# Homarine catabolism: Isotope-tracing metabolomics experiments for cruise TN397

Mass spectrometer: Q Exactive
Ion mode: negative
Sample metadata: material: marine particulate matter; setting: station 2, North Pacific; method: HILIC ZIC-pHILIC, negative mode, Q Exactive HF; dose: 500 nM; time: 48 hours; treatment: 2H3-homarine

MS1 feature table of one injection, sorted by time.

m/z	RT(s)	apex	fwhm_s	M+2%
119.024	398	1.3e5	15	-
189.088	398	6.1e4	19	-
203.093	398	5.8e4	19	-
172.062	399	1.9e5	8	-
306.058	399	7.3e4	15	-
188.057	399	7.2e4	13	-
139.016	400	5.4e5	25	-
82.960	400	7.5e4	9	-
183.067	400	7.2e4	19	-
61.043	400	6.6e4	7	-
157.011	400	5.7e4	8	-
143.035	400	4.9e4	22	-
83.043	400	4.5e4	6	-
135.067	401	2.4e5	13	-
184.062	401	1.2e5	12	-
79.029	401	9.2e4	23	-
123.019	401	8.3e4	26	-
137.045	401	7.6e4	15	-
88.987	401	6.5e4	14	-
146.046	401	6.5e4	19	-
154.061	401	6.0e4	5	-
187.073	401	5.9e4	9	-
211.073	401	5.7e4	7	-
61.004	402	7.4e4	14	-
176.082	402	5.9e4	24	-
171.138	402	5.2e4	35	-
93.028	404	5.6e4	13	-
112.039	405	7.6e4	13	-
179.057	405	7.2e4	8	-
150.030	405	6.5e4	24	-
121.059	405	5.5e4	12	-
100.003	405	5.3e4	21	-
95.028	405	5.2e4	7	-
126.030	405	4.8e4	8	-
211.912	405	4.7e4	9	-
193.073	405	4.5e4	8	-
76.987	406	5.4e5	4	-
164.046	406	9.4e4	6	-
61.969	406	6.1e4	8	-
130.040	408	3.7e5	4	-
148.043	408	2.9e5	25	-
117.045	408	5.1e4	14	-
146.046	408	4.5e4	16	-
169.097	409	2.2e5	52	-
61.027	409	9.7e4	16	-
165.019	409	8.3e4	33	-
228.070	409	5.4e4	7	-
158.007	410	2.7e5	127	-
250.990	411	8.2e4	21	-
139.016	411	3.6e5	8	-
174.066	412	4.8e4	9	-
146.972	413	7.2e4	17	-
119.034	413	6.6e4	20	-
112.014	413	5.1e4	13	-
215.010	413	5.1e4	10	-
136.036	414	6.3e4	13	-
93.028	415	5.4e4	10	-
213.073	416	8.8e4	15	-
249.178	416	6.0e4	14	-
212.236	416	4.9e4	6	-
336.079	417	1.1e5	31	-
248.766	417	9.9e4	28	-
125.063	417	7.9e4	15	-
95.028	417	6.5e4	8	-
85.039	417	4.9e4	7	-
124.917	418	1.2e5	14	-
211.912	418	8.6e4	5	-
94.931	418	8.4e4	23	-
272.972	418	8.1e4	25	-
77.968	418	7.3e4	30	-
214.081	419	7.9e4	10	-
115.050	419	5.2e4	8	-
61.001	421	4.3e5	11	-
157.011	422	6.6e4	14	-
137.043	422	5.2e4	7	-
93.000	422	4.6e4	16	-
97.040	424	3.0e5	33	-
84.019	424	1.8e5	26	-
76.003	424	1.2e5	10	-
72.992	424	9.2e4	25	-
101.034	424	8.5e4	26	-
79.029	424	7.7e4	5	-
80.024	424	6.5e4	17	-
189.088	424	6.4e4	18	-
187.073	424	5.9e4	17	-
134.035	425	3.2e5	20	-
298.957	426	1.3e5	19	-
184.062	427	1.3e5	16	-
179.057	427	1.1e5	10	-
151.062	427	1.0e5	26	-
137.046	427	9.4e4	34	-
140.046	427	8.7e4	33	-
188.057	427	7.3e4	7	-
204.088	427	6.9e4	24	-
199.073	427	6.1e4	13	-
146.071	428	1.9e5	19	-
112.051	428	1.0e5	17	-
201.078	428	8.4e4	16	-
123.019	428	7.2e4	46	-
162.041	429	2.5e5	32	-
61.037	429	8.9e4	12	-
156.056	429	6.6e4	16	-
117.045	429	6.0e4	19	-
98.024	430	2.3e5	66	-
170.996	430	8.9e4	58	-
82.960	430	6.9e4	32	-
196.062	430	6.2e4	9	-
126.066	430	4.6e4	13	-
61.027	431	1.1e5	17	-
185.082	431	9.1e4	30	-
174.067	431	6.2e4	17	-
149.054	431	4.4e4	5	-
96.976	431	4.3e5	48	-
225.089	431	1.2e5	9	-
172.957	431	1.2e5	50	-
109.051	431	7.5e4	22	-
85.040	431	7.3e4	11	-
112.039	431	7.1e4	31	-
115.050	431	6.6e4	11	-
199.170	431	5.2e4	34	-
237.089	431	5.1e4	9	-
140.918	432	4.3e5	5	-
143.035	432	5.2e4	14	-
94.931	433	5.9e4	10	-
78.966	434	6.7e4	58	-
135.067	435	2.0e5	21	-
226.083	435	1.5e5	14	-
213.089	435	1.0e5	15	-
146.054	435	9.0e4	18	-
203.093	435	7.8e4	18	-
228.089	435	6.5e4	9	-
100.003	435	5.8e4	25	-
130.040	436	5.3e5	6	-
61.001	436	4.6e5	5	-
90.009	436	3.1e5	19	-
175.062	436	2.7e5	19	-
108.019	436	2.7e5	23	-
167.057	436	1.9e5	138	-
172.062	436	1.8e5	18	-
173.046	436	1.3e5	8	-
114.019	436	1.3e5	29	-
190.073	436	1.2e5	8	-
160.062	436	1.2e5	22	-
135.055	436	1.2e5	24	-
216.089	436	1.1e5	7	-
139.050	436	9.6e4	26	-
158.071	436	8.8e4	6	-
191.093	436	8.3e4	19	-
164.046	436	8.2e4	29	-
196.062	436	6.9e4	5	-
85.003	436	6.3e4	10	-
169.051	436	6.0e4	10	-
239.106	436	5.7e4	22	-
176.057	436	4.9e4	15	-
230.105	436	4.5e4	7	-
76.987	437	4.9e5	5	-
97.040	437	4.2e5	10	-
65.997	437	2.9e5	7	-
108.056	437	2.9e5	18	-
69.008	437	2.4e5	21	-
134.071	437	2.2e5	19	-
149.046	437	2.0e5	19	-
116.024	437	1.8e5	22	-
104.024	437	1.5e5	19	-
98.035	437	1.4e5	6	-
160.051	437	1.4e5	6	-
137.035	437	1.3e5	29	-
152.046	437	1.0e5	12	-
117.019	437	1.0e5	21	-
84.044	437	9.6e4	24	-
120.019	437	8.4e4	23	-
94.003	437	7.7e4	16	-
126.030	437	6.3e4	8	-
119.035	437	5.6e4	18	-
96.019	437	5.2e4	12	-
80.024	437	5.1e4	6	-
122.054	437	4.9e4	7	-
79.029	438	8.7e4	13	-
93.045	438	7.8e4	4	-
83.043	439	7.8e4	11	-
72.008	440	1.2e5	40	-
157.011	440	6.8e4	16	-
77.968	440	6.3e4	16	-
301.889	440	6.1e4	6	-
214.079	440	1.1e5	9	-
109.941	442	1.3e5	43	-
292.005	442	7.6e4	16	-
129.030	442	5.0e4	10	-
115.006	443	5.7e4	16	-
85.040	443	5.6e4	4	-
88.987	445	7.6e4	31	-
129.040	445	6.1e4	17	-
237.909	448	4.9e5	17	-
61.010	448	7.9e4	14	-
185.022	449	1.2e5	14	-
115.003	449	5.2e4	11	-
61.998	450	1.6e5	41	-
63.999	450	1.1e5	113	-
182.049	450	8.5e4	7	-
233.913	451	5.3e5	17	-
203.082	451	2.5e5	24	-
168.049	451	1.9e5	32	-
134.071	451	1.4e5	10	-
108.039	451	7.9e4	10	-
139.050	451	7.0e4	8	-
283.130	451	6.5e4	12	-
115.075	452	3.1e5	80	-
80.877	453	2.3e5	11	-
78.881	453	1.9e5	4	-
80.953	453	1.8e5	6	-
78.954	453	1.4e5	7	-
139.937	453	1.3e5	42	-
84.008	454	2.5e5	357	-
152.001	454	1.2e5	23	-
72.992	455	7.2e4	8	-
155.082	456	8.9e4	13	-
175.072	456	6.7e4	12	-
91.021	457	2.8e5	98	-
180.841	457	1.9e5	47	-
74.993	457	6.4e4	9	-
190.073	457	5.5e4	4	-
61.001	458	4.6e5	6	-
110.035	458	3.3e5	13	-
290.007	458	1.1e5	30	-
124.048	458	4.6e4	6	-
182.824	459	1.7e5	19	-
141.000	459	7.5e4	9	-
101.023	460	8.7e4	22	-
136.947	460	7.4e4	8	-
184.822	461	7.0e4	11	-
258.099	461	7.0e4	16	-
77.968	461	5.6e4	4	-
61.115	461	2.9e5	31	-
160.842	461	1.1e5	20	-
117.019	461	8.3e4	10	-
214.080	462	1.3e5	30	-
80.902	462	1.2e5	39	-
61.004	462	1.1e5	20	-
292.005	462	1.0e5	22	-
176.904	462	8.3e4	10	-
117.091	462	8.1e4	36	-
78.966	462	5.9e4	11	-
78.905	463	9.4e4	38	-
90.970	463	9.3e4	61	-
252.884	464	4.2e5	17	-
254.882	464	4.2e5	14	-
178.843	464	2.0e5	37	-
80.955	464	9.4e4	17	-
80.929	465	1.1e5	39	-
78.930	465	1.0e5	38	-
133.040	465	8.1e4	12	-
162.078	465	7.5e4	13	-
138.030	466	7.9e4	12	-
61.037	467	1.3e5	36	-
174.906	467	7.1e4	19	-
188.093	467	5.8e4	6	-
124.048	468	4.9e4	7	-
228.069	469	5.2e4	5	-
184.822	470	8.5e4	4	-
152.046	470	7.2e4	32	-
139.016	471	2.9e5	30	-
136.947	471	7.8e4	24	-
135.055	471	7.4e4	4	-
161.082	471	7.4e4	11	-
279.920	471	6.0e4	16	-
76.987	472	4.5e5	4	-
61.036	472	1.4e5	31	-
138.022	472	1.1e5	21	-
184.062	472	8.9e4	11	-
171.138	472	6.5e4	5	-
135.970	472	4.9e4	6	-
121.051	473	4.4e5	6	-
303.681	473	1.1e5	40	-
72.992	473	1.1e5	25	-
154.086	473	8.3e4	9	-
141.001	473	7.2e4	34	-
78.954	474	9.9e4	20	-
96.911	474	7.0e4	13	-
197.995	475	2.0e5	16	-
277.922	475	1.6e5	11	-
80.902	475	1.1e5	15	-
82.960	475	6.9e4	23	-
91.039	476	1.0e5	25	-
95.975	476	9.7e4	56	-
100.984	477	1.4e5	14	-
173.092	477	1.1e5	26	-
235.121	477	9.6e4	5	-
301.683	477	9.4e4	44	-
138.019	477	8.7e4	58	-
78.966	477	5.4e4	38	-
129.055	477	5.3e4	42	-
61.027	478	1.4e5	41	-
96.984	478	1.4e5	85	-
195.997	479	2.0e5	13	-
120.019	479	7.8e4	22	-
139.050	479	7.1e4	8	-
88.039	479	7.7e4	16	-
80.929	479	7.0e4	19	-
76.003	480	1.3e5	22	-
133.040	480	5.7e4	7	-
71.013	481	1.5e5	25	-
76.987	482	4.8e5	4	-
102.055	482	3.4e5	22	-
138.066	482	2.0e5	12	-
135.030	482	1.4e5	33	-
73.016	482	1.2e5	9	-
72.008	482	1.0e5	21	-
87.019	482	8.0e4	58	-
123.067	482	5.5e4	9	-
182.093	482	4.7e4	8	-
179.075	483	2.0e5	14	-
228.070	483	5.1e4	14	-
100.039	484	8.8e4	28	-
305.680	484	7.0e4	12	-
101.034	484	6.4e4	11	-
211.912	484	5.1e4	12	-
144.974	485	6.9e4	8	-
95.060	485	5.7e4	22	-
259.130	485	5.6e4	19	-
154.086	485	5.6e4	14	-
266.090	486	3.1e5	13	-
157.011	486	5.3e4	4	-
61.005	487	1.4e5	14	-
129.091	487	8.6e4	46	-
230.952	487	5.7e4	31	-
96.976	488	4.6e5	106	-
114.935	488	4.6e4	7	-
256.236	488	8.0e4	20	-
171.138	489	5.2e4	14	-
115.003	489	4.9e4	28	-
292.005	489	4.6e4	13	-
187.062	490	8.2e4	20	-
117.019	490	8.1e4	32	-
135.055	490	7.0e4	19	-
119.060	490	6.4e4	5	-
127.050	491	6.5e4	32	-
188.093	491	5.1e4	12	-
124.051	492	2.1e5	14	-
73.016	492	8.6e4	20	-
104.024	492	7.8e4	13	-
182.824	492	7.2e4	16	-
232.950	493	6.0e4	16	-
94.931	493	5.4e4	13	-
123.019	493	4.9e4	13	-
199.170	493	4.8e4	16	-
61.027	494	9.8e4	22	-
214.081	494	7.7e4	17	-
184.062	494	6.5e4	6	-
185.083	494	6.0e4	12	-
303.050	494	5.7e4	10	-
242.104	494	4.6e4	7	-
254.882	495	3.6e5	23	-
412.148	495	5.7e4	20	-
135.970	496	7.2e4	17	-
347.000	496	4.7e4	6	-
129.030	496	4.6e4	24	-
76.987	497	1.8e5	10	-
160.062	497	7.5e4	8	-
76.003	497	7.4e4	30	-
136.876	498	5.7e4	46	-
85.040	498	5.0e4	9	-
252.884	499	3.4e5	23	-
176.904	499	1.1e5	17	-
248.766	499	5.7e4	14	-
94.931	499	5.2e4	14	-
211.912	499	4.7e4	11	-
111.055	500	2.3e5	27	-
102.055	500	1.8e5	46	-
174.906	500	1.2e5	19	-
61.001	501	4.0e5	5	-
157.011	501	5.1e4	15	-
126.986	501	4.8e4	15	-
61.017	503	4.9e5	7	-
138.874	503	5.9e4	51	-
61.037	504	6.4e4	7	-
84.027	505	5.8e4	41	-
167.836	507	6.8e4	42	-
74.961	507	6.0e4	26	-
136.891	509	1.3e5	73	-
146.045	509	6.6e4	22	-
107.043	509	3.7e5	40	-
84.019	509	1.7e5	16	-
137.035	509	9.9e4	19	-
184.062	509	7.9e4	5	-
161.082	509	7.5e4	32	-
110.043	509	7.0e4	9	-
140.046	509	6.8e4	29	-
109.051	509	5.8e4	16	-
188.057	509	5.5e4	16	-
123.067	509	5.1e4	27	-
123.030	509	5.0e4	9	-
93.019	509	4.9e4	9	-
145.051	510	5.2e5	21	-
133.051	510	4.5e5	15	-
131.035	510	4.0e5	15	-
163.062	510	3.7e5	20	-
136.051	510	3.6e5	31	-
148.051	510	3.6e5	17	-
118.040	510	3.6e5	16	-
134.035	510	3.5e5	19	-
